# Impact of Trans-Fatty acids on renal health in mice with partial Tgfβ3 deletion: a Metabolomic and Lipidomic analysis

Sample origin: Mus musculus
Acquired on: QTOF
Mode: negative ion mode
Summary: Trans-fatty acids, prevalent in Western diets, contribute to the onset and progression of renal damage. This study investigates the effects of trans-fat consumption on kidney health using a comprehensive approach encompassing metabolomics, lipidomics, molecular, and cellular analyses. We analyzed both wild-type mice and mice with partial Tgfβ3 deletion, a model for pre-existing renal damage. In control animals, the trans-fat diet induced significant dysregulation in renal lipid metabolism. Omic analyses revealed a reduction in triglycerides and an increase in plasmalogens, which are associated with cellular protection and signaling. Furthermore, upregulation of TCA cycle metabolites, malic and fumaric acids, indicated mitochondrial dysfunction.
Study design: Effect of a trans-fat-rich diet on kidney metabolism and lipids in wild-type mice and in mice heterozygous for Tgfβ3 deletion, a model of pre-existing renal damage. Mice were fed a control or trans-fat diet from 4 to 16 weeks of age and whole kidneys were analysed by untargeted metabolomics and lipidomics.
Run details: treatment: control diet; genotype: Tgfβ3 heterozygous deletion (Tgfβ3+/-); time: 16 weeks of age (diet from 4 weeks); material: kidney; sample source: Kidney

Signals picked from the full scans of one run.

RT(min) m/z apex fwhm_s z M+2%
15.86 1007.540 1.2e3 46 - -
15.86 1024.444 1.1e3 42 - -
15.88 895.480 1.1e3 69 - -
15.90 1031.536 1.6e3 42 1 -
15.90 1047.437 1.2e3 52 - -
15.91 636.557 1.9e3 12 - -
15.91 1013.545 9.5e2 14 - -
15.91 978.445 9.3e2 37 - -
15.91 882.562 9.1e2 12 - -
15.93 817.554 1.1e3 18 - -
15.95 844.561 1.7e3 38 - -
15.95 1058.552 1.3e3 36 - -
15.98 990.564 3.5e3 39 - -
15.98 816.551 1.8e3 20 - -
15.98 1000.521 1.2e3 44 - -
15.98 1036.472 9.5e2 36 - -
16.00 924.587 2.4e3 81 - -
16.00 1023.441 1.7e3 42 - -
16.00 105.014 1.5e3 126 - -
16.00 940.540 9.7e2 57 - -
16.01 978.130 2.5e3 121 - -
16.01 904.560 2.1e3 25 - -
16.01 912.563 2.1e3 25 1 -
16.01 962.471 1.3e3 54 - -
16.01 896.606 9.9e2 14 - -
16.05 134.988 2.8e3 116 - -
16.05 902.112 2.2e3 120 1 62
16.05 703.543 1.3e3 20 - -
16.05 829.095 1.2e3 120 - -
16.05 719.542 1.2e3 20 - -
16.05 1059.558 1.0e3 32 - -
16.05 128.933 9.9e2 59 - -
16.05 1154.776 9.9e2 6 - -
16.05 907.574 9.6e2 48 - -
16.06 956.457 1.5e3 53 - -
16.06 852.628 9.0e2 8 - -
16.08 911.564 3.5e3 23 - -
16.08 977.132 2.9e3 121 - -
16.08 820.398 2.2e3 9 1 49
16.08 801.474 1.9e3 12 1 -
16.08 830.427 1.9e3 9 1 -
16.08 967.564 1.5e3 44 - -
16.08 775.474 1.3e3 13 1 -
16.08 810.369 1.2e3 8 - -
16.08 963.143 9.5e2 115 1 -
16.08 816.446 9.4e2 6 - -
16.08 812.368 8.8e2 7 - -
16.10 718.539 2.7e3 18 - -
16.10 901.505 2.2e3 53 - -
16.10 181.926 9.1e2 13 - -
16.11 818.585 2.9e3 38 - -
16.11 968.486 1.9e3 51 1 -
16.11 930.647 1.6e3 13 - -
16.11 252.996 1.0e3 15 - -
16.11 142.897 1.0e3 37 - -
16.11 980.128 1.0e3 57 - -
16.11 609.557 9.5e2 10 - -
16.11 869.564 9.5e2 12 1 -
16.13 74.991 1.0e3 64 - -
16.15 253.919 1.6e3 60 - -
16.15 165.939 1.3e3 191 - -
16.16 1028.056 2.6e3 12 2 -
16.18 789.582 2.1e3 33 - -
16.18 728.477 1.9e3 18 - -
16.18 819.591 1.5e3 34 - -
16.18 762.535 1.4e3 72 - -
16.18 1006.703 9.3e2 9 - -
16.18 848.579 9.0e2 10 - -
16.20 739.496 2.1e3 16 - -
16.20 905.566 9.5e2 17 - -
16.25 751.475 1.6e3 16 - -
16.25 740.501 8.9e2 11 - -
16.26 888.586 3.3e3 11 - -
16.26 796.397 1.8e3 16 1 63
16.26 1042.670 1.7e3 17 1 -
16.26 725.480 1.6e3 17 1 -
16.26 691.424 8.8e2 9 - -
16.28 762.370 3.3e3 20 1 69
16.28 777.474 2.1e3 15 1 -
16.28 758.418 2.1e3 18 1 34
16.28 768.446 2.0e3 16 1 -
16.28 806.426 1.6e3 16 1 -
16.28 1152.760 9.4e2 9 - -
16.31 871.606 2.6e3 25 1 -
16.31 786.369 1.0e3 17 - -
16.33 826.640 2.1e3 13 1 -
16.33 765.370 1.1e3 19 - -
16.35 163.924 1.6e3 189 - -
16.36 888.673 1.2e3 11 - -
16.36 924.489 1.0e3 17 - -
16.38 805.631 3.3e3 23 - -
16.38 842.670 1.2e3 12 1 -
16.38 1040.477 9.6e2 14 - -
16.38 1056.447 9.4e2 13 - -
16.40 904.504 2.0e3 17 1 -
16.40 1032.718 1.9e3 13 1 -
16.40 972.493 1.7e3 17 1 -
16.40 921.477 1.5e3 19 1 -
16.40 872.555 1.4e3 8 - -
16.40 1046.492 1.3e3 16 1 -
16.41 976.131 3.3e3 121 - -
16.41 860.543 2.8e3 17 1 -
16.41 178.978 2.7e3 123 - -
16.41 919.467 2.6e3 16 - -
16.41 988.461 1.7e3 15 1 -
16.41 987.458 1.4e3 18 - -
16.41 756.554 1.0e3 16 - -
16.41 939.599 1.0e3 23 - -
16.43 978.506 3.0e3 16 1 29
16.43 221.948 2.2e3 23 - -
16.43 904.568 1.2e3 20 - -
16.43 962.142 1.1e3 116 - -
16.43 874.470 1.0e3 12 - -
16.45 920.473 3.2e3 16 - -
16.45 890.597 1.4e3 20 - -
16.45 979.130 1.4e3 119 - -
16.45 928.524 1.1e3 25 - -
16.45 90.998 1.0e3 64 - -
16.45 221.024 9.5e2 22 - -
16.48 1002.708 1.8e3 12 1 -
16.50 876.581 9.1e2 25 - -
16.51 848.537 1.6e3 26 1 -
16.51 859.527 9.7e2 48 - -
16.51 376.927 9.6e2 92 - -
16.53 846.666 3.7e3 14 1 21
16.53 809.606 1.1e3 71 - -
16.53 938.491 9.6e2 16 - -
16.55 932.514 1.3e3 18 1 -
16.55 381.233 8.9e2 43 - -
16.56 887.537 3.4e3 13 - -
16.56 913.576 1.7e3 21 1 -
16.56 864.530 9.5e2 16 - -
16.56 862.528 8.8e2 4 - -
16.58 858.603 3.4e3 47 - -
16.58 896.473 3.4e3 18 1 35
16.58 852.655 2.4e3 13 - -
16.58 880.508 2.3e3 18 1 36
16.58 1000.509 1.3e3 21 - -
16.58 859.594 1.2e3 46 - -
16.58 97.932 9.8e2 12 - -
16.58 1016.479 9.7e2 19 - -
16.60 895.469 3.5e3 17 - -
16.60 954.506 3.3e3 19 1 34
16.60 874.579 2.8e3 32 - -
16.60 1032.449 1.3e3 17 1 -
16.60 850.469 1.2e3 15 1 -
16.60 1031.448 9.8e2 18 - -
16.61 990.708 2.7e3 15 - -
16.61 964.461 1.9e3 22 - -
16.61 948.494 1.7e3 20 1 -
16.61 1014.572 1.1e3 21 - -
16.63 963.459 1.7e3 16 - -
16.63 1022.494 1.3e3 24 1 -
16.63 966.468 9.9e2 16 - -
16.63 872.548 9.9e2 9 - -
16.65 188.949 9.2e2 8 - -
16.65 695.546 8.9e2 14 - -
16.66 991.712 1.8e3 14 - -
16.66 942.563 1.1e3 45 - -
16.66 965.468 9.5e2 15 - -
16.68 747.562 1.3e3 48 - -
16.68 180.918 9.3e2 7 - -
16.70 738.369 1.5e3 18 - -
16.70 889.576 1.4e3 30 - -
16.70 925.594 1.1e3 46 - -
16.70 740.368 1.0e3 17 - -
16.71 748.397 1.7e3 17 1 47
16.71 703.475 1.3e3 14 - -
16.73 798.645 1.8e3 13 1 -
16.73 729.473 1.6e3 16 - -
16.73 814.548 1.3e3 49 - -
16.73 68.996 9.9e2 76 - -
16.75 790.383 3.0e3 21 - -
16.75 728.554 2.4e3 30 - -
16.75 765.511 2.0e3 18 - -
16.75 754.493 1.8e3 19 - -
16.75 949.592 1.2e3 59 - -
16.75 252.996 1.0e3 8 - -
16.75 74.991 1.0e3 20 - -
16.75 294.182 9.5e2 19 - -
16.75 892.605 9.0e2 28 - -
16.76 844.646 3.7e3 14 1 -
16.78 717.439 1.1e3 14 - -
16.78 814.590 1.1e3 42 - -
16.80 800.557 2.2e3 19 1 -
16.80 784.434 2.0e3 18 1 -
16.80 872.681 1.6e3 14 1 -
16.80 1168.794 1.3e3 10 - -
16.80 821.549 9.3e2 38 - -
16.81 1016.724 3.6e3 14 1 -
16.81 794.463 1.9e3 14 - -
16.81 906.618 1.7e3 36 - -
16.81 791.386 1.4e3 20 1 -
16.81 869.610 1.3e3 31 - -
16.81 110.979 1.2e3 8 - -
16.81 832.441 9.4e2 6 - -
16.81 225.007 9.2e2 5 - -
16.83 986.713 3.0e3 11 1 -
16.83 777.484 1.0e3 8 - -
16.85 688.588 3.7e3 15 1 -
16.85 1100.706 1.3e3 11 1 -
16.86 876.677 3.0e3 12 1 -
16.88 904.615 3.3e3 16 1 -
16.88 220.976 2.9e3 121 - -
16.88 844.607 2.0e3 20 1 -
16.90 352.857 1.5e3 78 - -
16.91 845.550 1.0e3 44 - -
16.91 944.661 9.0e2 6 - -
16.93 680.057 1.7e3 119 - -
16.93 737.492 1.7e3 10 1 -
16.93 209.928 9.8e2 66 - -
16.93 722.511 9.3e2 10 - -
16.96 868.607 2.2e3 32 - -
16.96 252.997 8.8e2 26 - -
16.98 1036.565 1.1e3 43 - -
16.98 930.578 1.0e3 5 - -
16.98 608.038 9.5e2 24 - -
17.00 828.094 1.6e3 121 - -
17.00 932.598 1.3e3 41 - -
17.00 980.129 9.5e2 55 - -
17.01 264.965 3.1e3 447 - -
17.01 270.972 1.7e3 190 - -
17.01 969.582 1.4e3 28 - -
17.01 1038.153 1.3e3 92 - -
17.01 1027.127 1.0e3 51 - -
17.01 1025.663 9.9e2 14 - -
17.01 160.842 9.0e2 18 - -
17.01 888.558 8.8e2 12 - -
17.03 866.620 2.3e3 43 1 -
17.03 606.039 2.2e3 62 1 -
17.03 772.582 1.8e3 23 - -
17.03 754.076 1.7e3 120 1 -
17.03 824.546 1.6e3 60 1 -
17.03 166.994 9.1e2 46 - -
17.03 974.565 9.0e2 19 - -
17.03 217.861 8.8e2 7 - -
17.05 968.101 1.6e3 86 - -
17.05 255.011 1.2e3 50 - -
17.05 830.093 1.0e3 114 - -
17.06 681.058 1.4e3 60 - -
17.06 1037.158 1.3e3 170 - -
17.06 209.928 1.2e3 37 - -
17.06 374.956 1.0e3 20 - -
17.06 1024.171 8.9e2 60 - -
17.08 299.935 2.0e3 58 - -
17.08 447.977 1.7e3 28 - -
17.08 459.003 1.6e3 56 - -
17.08 1041.124 1.6e3 61 - -
17.08 1024.658 1.3e3 20 - -
17.08 521.993 1.1e3 23 - -
17.08 301.932 9.8e2 25 - -
17.08 670.029 9.1e2 23 - -
17.10 770.569 3.3e3 26 1 -
17.10 968.579 2.2e3 35 - -
17.10 191.952 1.5e3 250 - -
17.10 892.085 1.1e3 57 - -
17.10 822.578 1.0e3 31 - -
17.10 1022.178 1.0e3 91 - -
17.10 1009.554 9.8e2 16 - -
17.10 534.019 9.7e2 22 - -
17.11 898.633 2.1e3 25 - -
17.13 702.544 3.6e3 16 1 -
17.13 385.981 2.5e3 57 - -
17.13 967.102 1.6e3 115 - -
17.13 1198.803 1.5e3 10 1 -
17.13 965.618 1.4e3 32 1 -
17.13 221.025 1.0e3 56 - -
17.13 142.993 9.1e2 18 - -
17.13 295.992 8.8e2 14 - -
17.15 969.101 1.2e3 69 - -
17.15 166.866 1.1e3 112 - -
17.15 816.611 9.7e2 43 - -
17.16 897.631 3.7e3 27 - -
17.16 329.029 1.1e3 56 - -
17.18 818.563 1.3e3 10 1 -
17.20 243.890 1.1e3 48 - -
17.21 1084.712 3.6e3 14 1 23
17.21 1069.636 1.6e3 10 1 -
17.21 756.075 9.2e2 61 - -
17.23 840.609 2.6e3 61 1 -
17.23 527.447 1.4e3 26 - -
17.23 896.642 9.9e2 11 - -
17.25 970.719 1.6e3 13 1 -
17.25 1006.698 1.4e3 11 1 59
17.25 1152.698 1.0e3 11 1 -
17.26 281.985 1.1e3 88 - -
17.26 145.897 1.1e3 119 - -
17.26 181.926 9.8e2 99 - -
17.28 760.434 1.6e3 18 1 54
17.28 770.465 1.4e3 15 1 -
17.28 727.494 1.2e3 12 - -
17.28 860.680 1.2e3 13 1 -
17.30 784.443 3.2e3 15 1 -
17.30 850.672 3.0e3 33 1 -
17.30 741.510 1.8e3 13 - -
17.30 121.029 9.1e2 13 - -
17.31 685.562 1.8e3 19 1 -
17.31 68.996 1.3e3 17 - -
17.35 878.513 1.2e3 59 - -
17.35 795.633 1.1e3 28 - -
17.35 1001.586 9.8e2 26 - -
17.35 917.655 9.8e2 20 - -
17.36 1004.724 1.0e3 16 1 -
17.38 845.626 1.0e3 25 - -
17.38 460.001 9.7e2 61 - -
17.40 817.642 3.4e3 34 1 -
17.40 924.649 3.0e3 39 - -
17.40 847.653 2.1e3 27 1 -
17.40 199.900 1.8e3 102 - -
17.40 1028.123 1.2e3 56 - -
17.40 1337.867 1.1e3 13 1 -
17.41 992.635 1.1e3 42 - -
17.41 1023.179 1.0e3 61 - -
17.43 870.665 1.3e3 14 1 -
17.43 1000.582 9.9e2 40 - -
17.43 256.935 9.8e2 24 - -
17.45 265.972 1.5e3 350 - -
17.45 110.981 1.2e3 57 - -
17.45 121.029 1.1e3 22 - -
17.45 1054.146 1.1e3 72 - -
17.45 413.002 9.1e2 34 - -
17.46 224.965 1.8e3 161 - -
17.48 373.954 3.7e3 56 1 -
17.48 1026.127 1.4e3 54 - -
17.48 255.010 1.0e3 27 - -
17.50 858.663 3.5e3 17 - -
17.50 854.671 3.5e3 12 - -
17.50 907.623 1.0e3 54 - -
17.50 74.991 9.2e2 30 - -
17.51 254.936 2.0e3 93 - -
17.51 991.633 1.8e3 31 - -
17.51 1036.156 1.5e3 97 - -
17.51 1036.747 1.2e3 20 1 -
17.51 655.563 1.1e3 10 - -
17.51 295.990 1.0e3 57 - -
17.51 943.670 9.7e2 24 - -
17.53 960.604 2.3e3 14 1 33
17.53 618.583 1.2e3 10 - -
17.53 749.527 1.2e3 13 - -
17.53 596.009 1.1e3 23 - -
17.53 142.993 1.0e3 22 - -
17.53 656.560 9.7e2 9 - -
17.53 311.961 9.0e2 20 - -
17.53 812.659 8.9e2 9 - -
17.55 753.477 2.7e3 12 1 -
17.55 355.029 2.7e3 59 1 -
17.55 328.956 1.6e3 27 - -
17.55 732.575 1.5e3 13 - -
17.55 533.021 1.2e3 68 - -
17.55 1044.118 9.6e2 56 - -
17.55 894.083 9.0e2 25 - -
17.56 681.578 2.5e3 13 - -
17.56 654.560 2.3e3 14 - -
17.56 375.951 1.8e3 28 - -
17.56 877.691 1.2e3 20 - -
17.56 746.526 1.2e3 13 - -
17.56 521.992 1.1e3 22 - -
17.56 670.029 9.8e2 25 - -
17.56 61.989 9.2e2 21 - -
17.58 839.566 3.0e3 86 - -
17.58 1053.149 1.6e3 87 - -
17.58 860.542 9.5e2 46 - -
17.60 820.588 1.1e3 35 - -
17.60 818.066 1.0e3 56 - -
17.61 876.688 3.7e3 21 - -
17.61 890.691 3.5e3 13 1 -
17.61 796.555 1.4e3 18 - -
17.61 534.019 9.2e2 21 - -
17.61 258.915 9.1e2 13 - -
17.61 294.182 9.1e2 46 - -
17.63 744.048 9.2e2 27 - -
17.65 684.614 3.6e3 11 1 -
17.65 219.968 1.6e3 84 - -
17.66 858.458 3.7e3 11 1 20
17.66 1034.735 2.8e3 4 1 -
17.66 713.537 2.3e3 10 1 -
17.66 844.478 1.8e3 11 1 -
17.66 703.508 1.5e3 10 1 -
17.66 815.526 1.1e3 11 1 -
17.66 860.626 1.1e3 41 - -
17.66 988.729 9.7e2 10 - -
17.68 803.506 2.5e3 9 1 -
17.68 836.450 9.7e2 9 - -
17.70 767.455 1.1e3 9 - -
17.73 882.620 3.7e3 75 1 -
17.73 768.539 8.9e2 18 - -
17.75 755.505 2.7e3 15 1 -
17.75 786.448 1.6e3 10 1 -
17.75 1180.792 1.4e3 13 - -
17.75 218.869 1.0e3 31 - -
17.78 956.610 2.3e3 15 - -
17.78 796.478 1.6e3 13 1 -
17.78 652.588 1.1e3 11 - -
17.78 719.455 9.8e2 6 - -
17.80 68.996 1.1e3 39 - -
17.80 74.991 9.6e2 26 - -
17.80 1181.796 9.5e2 7 - -
17.81 707.593 3.6e3 14 1 -
17.81 682.578 1.8e3 14 1 -
17.81 1095.932 1.5e3 216 - -
